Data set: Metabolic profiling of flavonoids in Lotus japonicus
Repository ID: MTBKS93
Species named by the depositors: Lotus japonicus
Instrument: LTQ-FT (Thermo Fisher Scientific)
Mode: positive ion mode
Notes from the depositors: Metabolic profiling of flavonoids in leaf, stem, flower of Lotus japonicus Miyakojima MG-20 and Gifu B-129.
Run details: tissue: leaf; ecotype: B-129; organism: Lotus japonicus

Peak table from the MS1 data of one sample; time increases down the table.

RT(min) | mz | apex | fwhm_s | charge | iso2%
30.42 | 378.0285 | 1.6e5 | 5 | - | -
30.52 | 271.1886 | 1.7e5 | 3 | - | -
30.55 | 1123.6426 | 5.1e5 | 4 | - | -
30.56 | 271.1893 | 1.3e5 | 3 | - | -
30.64 | 609.2685 | 1.6e5 | 4 | 1 | -
30.66 | 873.2652 | 2.0e5 | 10 | 1 | 10
30.70 | 1123.6445 | 5.4e5 | 3 | - | -
30.75 | 609.2636 | 1.6e5 | 4 | - | -
30.95 | 595.1657 | 1.8e5 | 9 | 1 | 4
30.96 | 727.2077 | 2.0e6 | 8 | 1 | 8
30.96 | 749.1900 | 2.0e5 | 11 | 1 | 10
30.96 | 363.6045 | 1.8e5 | 8 | 2 | -
31.01 | 843.2550 | 4.2e5 | 10 | 1 | 11
31.02 | 865.2371 | 1.5e5 | 9 | 1 | 13
31.10 | 1123.6408 | 6.0e5 | 3 | - | -
31.13 | 1124.7449 | 2.7e5 | 6 | - | -
31.19 | 1123.6327 | 4.4e5 | 4 | - | -
31.21 | 741.2232 | 1.5e5 | 8 | 1 | 7
31.24 | 1123.6346 | 3.7e5 | 3 | - | -
31.33 | 1123.6202 | 4.6e5 | 4 | - | -
31.38 | 1123.6437 | 4.4e5 | 3 | - | -
31.44 | 1123.6344 | 4.4e5 | 3 | - | -
31.48 | 843.2548 | 3.0e5 | 12 | 1 | 12
31.50 | 1123.7379 | 2.9e5 | 3 | - | -
31.60 | 609.2685 | 1.7e5 | 3 | - | -
31.66 | 235.1804 | 2.0e5 | 3 | - | -
31.67 | 1123.6365 | 4.3e5 | 3 | - | -
31.68 | 863.2213 | 1.1e5 | 10 | 1 | 13
31.70 | 841.2392 | 1.2e5 | 12 | 1 | 11
31.75 | 1123.6422 | 3.6e5 | 4 | - | -
31.90 | 799.2286 | 2.5e5 | 9 | 1 | 11
31.91 | 271.1866 | 1.2e5 | 4 | 1 | -
32.00 | 271.1898 | 1.4e5 | 3 | - | -
32.10 | 609.2714 | 1.4e5 | 3 | - | -
32.24 | 1123.6421 | 4.3e5 | 5 | - | -
32.24 | 609.2693 | 1.6e5 | 3 | - | -
32.26 | 842.2342 | 1.4e5 | 9 | 1 | 14
32.32 | 609.2724 | 1.2e5 | 5 | 1 | -
32.36 | 1123.6437 | 3.3e5 | 2 | - | -
32.49 | 1123.6431 | 4.9e5 | 3 | - | -
32.54 | 1123.6352 | 4.0e5 | 3 | - | -
32.71 | 271.1881 | 1.8e5 | 3 | - | -
32.80 | 1123.6353 | 4.6e5 | 2 | - | -
33.04 | 1123.6006 | 3.8e5 | 6 | - | -
33.08 | 595.1655 | 8.2e5 | 9 | 1 | 4
33.08 | 1123.6447 | 3.9e5 | 4 | - | -
33.08 | 617.1480 | 1.2e5 | 10 | - | -
33.16 | 1123.6423 | 6.0e5 | 3 | - | -
33.16 | 1125.6516 | 1.3e5 | 5 | - | -
33.23 | 609.2703 | 1.9e5 | 3 | - | -
33.24 | 235.1800 | 1.3e5 | 3 | - | -
33.27 | 1123.6386 | 3.8e5 | 3 | - | -
33.40 | 1123.6405 | 5.5e5 | 3 | - | -
33.60 | 235.1795 | 1.6e5 | 3 | - | -
33.66 | 1123.6343 | 4.8e5 | 3 | - | -
33.79 | 825.9974 | 2.1e5 | 3 | - | -
33.84 | 595.1655 | 3.2e6 | 12 | 1 | 4
33.84 | 1211.3062 | 3.7e5 | 12 | 1 | 23
33.84 | 297.5831 | 3.0e5 | 10 | 2 | -
33.84 | 297.5807 | 1.3e5 | 12 | 2 | -
33.84 | 596.1574 | 1.1e5 | 6 | - | -
33.85 | 1123.6322 | 4.6e5 | 3 | - | -
33.85 | 911.1980 | 1.1e5 | 5 | 1 | -
33.87 | 911.2183 | 1.3e5 | 11 | 2 | -
33.90 | 1123.6425 | 3.8e5 | 3 | - | -
33.90 | 617.1475 | 1.9e5 | 16 | - | -
33.94 | 1123.6392 | 5.3e5 | 3 | - | -
33.94 | 378.0362 | 1.7e5 | 3 | - | -
34.10 | 1123.6402 | 3.7e5 | 3 | - | -
34.27 | 1123.6322 | 4.8e5 | 3 | - | -
34.38 | 1123.6457 | 5.3e5 | 3 | - | -
34.38 | 609.2668 | 1.4e5 | 3 | - | -
34.41 | 235.1781 | 1.9e5 | 3 | - | -
34.51 | 741.2234 | 1.8e5 | 9 | 1 | 11
34.55 | 378.0350 | 1.2e5 | 29 | - | -
34.56 | 494.2595 | 2.8e5 | 10 | 1 | 2
34.56 | 459.2224 | 1.7e5 | 9 | 1 | -
34.59 | 933.2656 | 1.3e5 | 11 | 1 | 13
34.62 | 499.2157 | 1.3e5 | 9 | - | -
34.65 | 609.2723 | 1.9e5 | 3 | - | -
34.65 | 565.1551 | 3.4e5 | 10 | 1 | 4
34.81 | 896.2007 | 1.1e5 | 11 | 1 | 29
34.88 | 609.2723 | 2.1e5 | 3 | - | -
34.90 | 1123.6406 | 4.7e5 | 6 | - | -
34.90 | 271.1876 | 1.9e5 | 3 | - | -
35.02 | 1123.6433 | 4.5e5 | 5 | - | -
35.09 | 741.2234 | 3.1e5 | 10 | 1 | -
35.18 | 271.1864 | 1.8e5 | 3 | - | -
35.21 | 297.0968 | 3.1e5 | 13 | 1 | 2
35.24 | 1123.6173 | 5.7e5 | 5 | - | -
35.26 | 810.9159 | 1.3e5 | 375 | - | -
35.30 | 1125.6432 | 1.4e5 | 6 | - | -
35.36 | 609.2808 | 2.9e5 | 162 | - | -
35.37 | 612.1598 | 1.7e5 | 20 | 2 | -
35.38 | 1123.6407 | 6.2e5 | 3 | - | -
35.39 | 314.1233 | 1.9e5 | 12 | 1 | -
35.39 | 615.1683 | 1.8e5 | 12 | 1 | 5
35.46 | 610.2122 | 1.3e5 | 11 | - | -
35.55 | 610.2055 | 1.4e5 | 3 | - | -
35.57 | 235.1812 | 1.7e5 | 3 | - | -
35.58 | 1123.6409 | 5.6e5 | 3 | - | -
35.59 | 681.1659 | 1.4e5 | 11 | 1 | -
35.64 | 610.2003 | 1.2e5 | 3 | - | -
35.72 | 235.1826 | 1.5e5 | 3 | - | -
35.77 | 1123.6429 | 4.4e5 | 3 | - | -
35.78 | 609.2621 | 2.4e5 | 4 | - | -
35.78 | 235.1803 | 2.0e5 | 3 | - | -
35.85 | 1124.7344 | 3.0e5 | 4 | - | -
35.85 | 609.2726 | 2.1e5 | 3 | - | -
35.85 | 271.1887 | 1.9e5 | 3 | - | -
35.89 | 827.2599 | 1.7e5 | 12 | 1 | 11
35.89 | 810.3988 | 1.2e5 | 4 | - | -
35.91 | 1123.6409 | 3.6e5 | 3 | - | -
35.96 | 1123.6366 | 5.6e5 | 4 | - | -
36.08 | 1123.6394 | 4.5e5 | 5 | - | -
36.11 | 271.1896 | 1.9e5 | 3 | - | -
36.24 | 1123.6401 | 5.1e5 | 4 | - | -
36.24 | 1125.6378 | 1.5e5 | 2 | - | -
36.24 | 810.3967 | 1.3e5 | 1 | - | -
36.32 | 271.1874 | 1.2e5 | 3 | - | -
36.33 | 1123.6374 | 4.0e5 | 5 | - | -
36.35 | 327.1072 | 2.5e5 | 6 | - | -
36.40 | 645.1788 | 1.3e5 | 13 | 1 | -
36.41 | 271.1868 | 1.1e5 | 3 | - | -
36.42 | 810.4144 | 1.6e5 | 449 | - | -
36.42 | 1123.6452 | 4.3e5 | 3 | - | -
36.45 | 314.1233 | 2.0e5 | 13 | 1 | -
36.48 | 615.1683 | 1.1e5 | 12 | - | -
36.49 | 1123.6403 | 3.6e5 | 3 | - | -
36.49 | 319.0787 | 1.1e5 | 15 | - | -
36.52 | 1124.7501 | 3.0e5 | 3 | - | -
36.52 | 297.0968 | 2.3e5 | 7 | 1 | -
36.57 | 290.0872 | 1.4e5 | 6 | - | -
36.59 | 1123.6455 | 2.9e5 | 3 | - | -
36.62 | 376.0373 | 2.2e5 | 9 | - | -
36.65 | 579.1705 | 8.2e6 | 17 | 1 | 4
36.65 | 289.5855 | 9.1e5 | 17 | 1 | -
36.65 | 725.2287 | 4.4e5 | 16 | - | -
36.65 | 289.5833 | 3.9e5 | 17 | 1 | -
36.67 | 433.1126 | 5.7e5 | 11 | - | -
36.69 | 726.2321 | 1.6e5 | 16 | - | -
36.75 | 1157.3347 | 1.1e5 | 20 | - | -
36.76 | 1124.6409 | 2.5e5 | 5 | - | -
36.80 | 1179.3166 | 2.4e5 | 23 | 1 | 20
36.87 | 1123.6314 | 4.8e5 | 2 | - | -
36.87 | 609.2647 | 1.2e5 | 2 | - | -
36.95 | 1123.6409 | 4.7e5 | 3 | - | -
37.04 | 1123.6433 | 4.9e5 | 5 | - | -
37.14 | 1125.6403 | 1.3e5 | 5 | - | -
37.15 | 1123.6458 | 4.6e5 | 3 | - | -
37.18 | 1125.6215 | 1.5e5 | 4 | - | -
37.20 | 609.2708 | 1.8e5 | 3 | - | -
37.23 | 271.1893 | 1.5e5 | 3 | - | -
37.28 | 1123.6425 | 4.8e5 | 3 | - | -
37.36 | 1123.6393 | 5.0e5 | 5 | - | -
37.38 | 756.2707 | 1.9e5 | 12 | - | -
37.38 | 721.2337 | 1.7e5 | 11 | 1 | -
37.40 | 1125.6023 | 1.3e5 | 4 | - | -
37.45 | 1123.6378 | 5.2e5 | 3 | - | -
37.54 | 1123.6326 | 5.6e5 | 4 | - | -
37.62 | 609.2724 | 1.6e5 | 3 | - | -
37.64 | 841.2756 | 3.5e6 | 11 | 1 | 11
37.64 | 420.6385 | 3.5e5 | 10 | 2 | -
37.64 | 420.6339 | 1.6e5 | 11 | 2 | -
37.67 | 863.2577 | 6.7e5 | 11 | 1 | 12
37.67 | 1101.6950 | 2.7e5 | 1152 | 1 | -
37.67 | 433.1129 | 1.2e5 | 10 | - | -
37.68 | 1123.6430 | 5.7e5 | 4 | - | -
37.69 | 327.1074 | 2.1e5 | 12 | 1 | -
37.69 | 842.2583 | 1.6e5 | 8 | - | -
37.71 | 1125.6377 | 1.2e5 | 2 | - | -
37.76 | 1123.6328 | 4.9e5 | 3 | - | -
37.76 | 609.2680 | 2.5e5 | 5 | - | -
37.92 | 609.2709 | 3.2e5 | 4 | - | -
37.93 | 1123.6420 | 3.6e5 | 3 | - | -
37.93 | 271.1872 | 1.8e5 | 3 | - | -
37.99 | 1123.6317 | 3.9e5 | 3 | - | -
38.09 | 207.1594 | 1.3e5 | 4 | - | -
38.17 | 1123.6321 | 7.4e5 | 5 | - | -
38.31 | 1123.6373 | 7.5e5 | 2 | - | -
38.51 | 609.2697 | 1.5e5 | 3 | - | -
38.56 | 1125.6421 | 1.2e5 | 4 | - | -
38.59 | 1123.6461 | 4.6e5 | 5 | - | -
38.59 | 609.2677 | 1.7e5 | 3 | 1 | -
38.61 | 884.2813 | 1.8e5 | 9 | 1 | 13
38.67 | 1123.6365 | 4.1e5 | 3 | - | -
38.67 | 609.2713 | 1.2e5 | 3 | - | -
38.73 | 1123.6400 | 4.9e5 | 3 | - | -
38.76 | 847.1643 | 1.8e5 | 5 | - | -
38.78 | 667.2973 | 2.3e5 | 11 | 1 | 8
38.81 | 1123.6374 | 7.1e5 | 3 | - | -
38.81 | 271.1899 | 2.2e5 | 3 | - | -
38.85 | 624.2286 | 3.1e5 | 10 | 1 | 5
38.85 | 846.8178 | 1.2e5 | 21 | 2 | -
38.85 | 629.1837 | 1.2e5 | 11 | 1 | 7
38.86 | 589.1916 | 2.7e5 | 11 | 1 | 5
38.86 | 847.0684 | 2.2e5 | 24 | - | -
38.90 | 624.0360 | 2.8e5 | 5 | - | -
38.90 | 609.2641 | 1.9e5 | 4 | - | -
38.94 | 846.9428 | 1.6e5 | 21 | - | -
